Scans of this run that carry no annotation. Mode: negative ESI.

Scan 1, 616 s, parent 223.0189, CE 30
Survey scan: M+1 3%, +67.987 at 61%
<masses>99.0047 141.0154 141.0518</masses>
<heights>44 1000 33</heights>

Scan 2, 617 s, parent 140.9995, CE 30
<masses>80.3456</masses>
<heights>1000</heights>

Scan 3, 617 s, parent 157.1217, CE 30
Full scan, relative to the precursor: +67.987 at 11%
<masses>75.0072 89.0228 93.0522 98.9376 113.0955 113.9247 114.9322 139.0755 157.1219</masses>
<heights>245 123 42 231 27 896 23 21 1000</heights>

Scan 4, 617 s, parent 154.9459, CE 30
<masses>72.9915 73.0277 99.9896 110.1187 154.9458</masses>
<heights>202 21 13 12 1000</heights>

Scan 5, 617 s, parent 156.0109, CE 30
<masses>78.9718 79.9794 92.0490 156.0110</masses>
<heights>31 35 465 1000</heights>

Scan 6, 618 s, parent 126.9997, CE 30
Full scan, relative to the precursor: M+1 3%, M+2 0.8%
<masses>105.8953</masses>
<heights>1000</heights>

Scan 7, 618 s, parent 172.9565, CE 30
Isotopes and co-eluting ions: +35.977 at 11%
<masses>154.9458 172.9565</masses>
<heights>1000 198</heights>

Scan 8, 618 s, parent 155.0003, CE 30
<masses>72.9915 73.0278 77.7937 119.7433</masses>
<heights>1000 150 67 61</heights>

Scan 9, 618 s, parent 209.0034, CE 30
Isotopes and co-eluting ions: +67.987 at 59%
<masses>76.9687 84.9892 99.0047 126.9997 127.0359 141.0155 166.9824 191.0553</masses>
<heights>35 25 32 1000 40 262 34 39</heights>

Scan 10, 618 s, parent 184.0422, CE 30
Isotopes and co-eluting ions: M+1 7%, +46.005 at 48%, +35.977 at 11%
<masses>75.9604 76.9684 94.9789 166.0312 182.0265 184.0422</masses>
<heights>10 71 44 96 16 1000</heights>

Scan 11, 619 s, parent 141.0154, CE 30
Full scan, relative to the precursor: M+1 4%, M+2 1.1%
<masses>72.0974 74.5627 91.8080 92.4789 135.0656</masses>
<heights>922 786 1000 778 955</heights>

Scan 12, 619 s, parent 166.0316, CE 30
<masses>75.0463 76.9684 161.8211 166.0319</masses>
<heights>731 884 730 1000</heights>

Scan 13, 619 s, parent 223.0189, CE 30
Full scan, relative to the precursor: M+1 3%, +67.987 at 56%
<masses>99.0049 141.0153 141.0501</masses>
<heights>42 1000 41</heights>

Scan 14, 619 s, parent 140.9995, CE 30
<masses>81.5238 86.0487 93.1844</masses>
<heights>828 888 1000</heights>

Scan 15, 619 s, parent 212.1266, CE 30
<masses>92.0490 136.0422 141.0000 146.0960 148.1116 156.0109 212.1229</masses>
<heights>337 213 339 558 1000 244 55</heights>

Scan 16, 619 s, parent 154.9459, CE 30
<masses>72.9915 73.0279 77.0478 81.0446 154.9458</masses>
<heights>171 23 11 10 1000</heights>

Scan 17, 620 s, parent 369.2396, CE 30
<masses>151.1554 201.7847 218.9512 241.9064 311.1691</masses>
<heights>874 1000 886 834 920</heights>

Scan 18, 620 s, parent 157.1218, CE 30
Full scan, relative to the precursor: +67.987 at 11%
<masses>75.0072 89.0228 93.0522 98.9376 113.0952 113.9247 157.1219</masses>
<heights>269 127 81 188 85 988 1000</heights>

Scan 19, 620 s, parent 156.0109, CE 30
<masses>78.9716 79.9795 92.0490 156.0109</masses>
<heights>17 35 475 1000</heights>

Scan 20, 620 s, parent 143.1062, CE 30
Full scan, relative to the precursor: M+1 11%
<masses>87.2074 143.1064</masses>
<heights>185 1000</heights>

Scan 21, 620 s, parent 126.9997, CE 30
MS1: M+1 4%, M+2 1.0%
<masses>98.6237 99.0787</masses>
<heights>984 1000</heights>

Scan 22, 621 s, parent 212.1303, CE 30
<masses>92.0490 134.0271 136.0422 141.0000 146.0960 148.1117 156.0108 212.1317</masses>
<heights>306 57 213 325 474 1000 219 60</heights>

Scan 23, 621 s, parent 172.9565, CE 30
<masses>76.9683 154.9458 172.9565</masses>
<heights>21 1000 194</heights>

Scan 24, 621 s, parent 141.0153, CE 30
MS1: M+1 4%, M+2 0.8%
<masses>105.9453 114.6169</masses>
<heights>1000 983</heights>

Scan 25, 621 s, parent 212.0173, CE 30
<masses>92.0490 134.0266 136.0424 140.9999 146.0959 148.1116 156.0110</masses>
<heights>366 54 227 316 487 1000 226</heights>

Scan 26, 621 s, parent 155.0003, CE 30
<masses>72.9915 73.0278 85.5713 148.3189</masses>
<heights>1000 109 51 57</heights>

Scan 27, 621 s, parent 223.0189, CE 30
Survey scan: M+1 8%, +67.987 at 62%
<masses>99.0049 141.0154 141.0501</masses>
<heights>68 1000 40</heights>

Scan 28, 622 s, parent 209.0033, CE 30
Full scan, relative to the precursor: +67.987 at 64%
<masses>99.0057 126.9997 141.0158 202.9031</masses>
<heights>27 1000 245 26</heights>

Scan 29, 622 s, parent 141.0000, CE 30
<masses>85.1879 90.0898 94.6537 105.8654 112.3531</masses>
<heights>994 1000 820 1000 959</heights>

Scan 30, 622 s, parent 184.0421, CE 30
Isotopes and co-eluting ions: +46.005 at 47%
<masses>71.0585 72.9892 75.9606 76.9684 94.9790 166.0317 182.0271 184.0421</masses>
<heights>7 7 8 64 43 95 10 1000</heights>

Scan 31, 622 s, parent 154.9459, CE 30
<masses>72.9916 73.0278 93.9891 130.8520 154.9458</masses>
<heights>196 25 13 14 1000</heights>

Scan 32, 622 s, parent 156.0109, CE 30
<masses>78.9718 79.9795 92.0490 156.0110</masses>
<heights>35 19 484 1000</heights>

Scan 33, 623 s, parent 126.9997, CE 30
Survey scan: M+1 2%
<masses>123.1430</masses>
<heights>1000</heights>

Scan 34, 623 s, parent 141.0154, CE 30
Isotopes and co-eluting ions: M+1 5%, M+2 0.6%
<masses>85.2992 90.6374 122.4300 135.0613</masses>
<heights>899 812 857 1000</heights>

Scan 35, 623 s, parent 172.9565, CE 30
<masses>154.9458 172.9565</masses>
<heights>1000 195</heights>

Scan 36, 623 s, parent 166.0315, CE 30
<masses>76.9682 148.0209 166.0316</masses>
<heights>1000 924 948</heights>

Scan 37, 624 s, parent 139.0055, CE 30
<masses>95.5551 96.9585 101.1879 117.3406 121.2644 123.6488 139.0053</masses>
<heights>35 1000 40 38 32 31 288</heights>

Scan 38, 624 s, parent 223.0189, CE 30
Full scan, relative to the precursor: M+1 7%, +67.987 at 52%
<masses>99.0050 141.0154 141.0513</masses>
<heights>51 1000 39</heights>

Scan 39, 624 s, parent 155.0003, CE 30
<masses>72.9915 73.0280 108.9700</masses>
<heights>1000 96 57</heights>

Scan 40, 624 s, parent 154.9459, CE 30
<masses>72.9916 94.9788 154.9458</masses>
<heights>211 11 1000</heights>

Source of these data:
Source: Homo sapiens
MS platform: Thermo Q Exactive Plus Orbitrap
Time: time point 10
Method: CSH, negative mode
Material: jejunum lumen supernatant
Sample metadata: factor: Time point 10
Project: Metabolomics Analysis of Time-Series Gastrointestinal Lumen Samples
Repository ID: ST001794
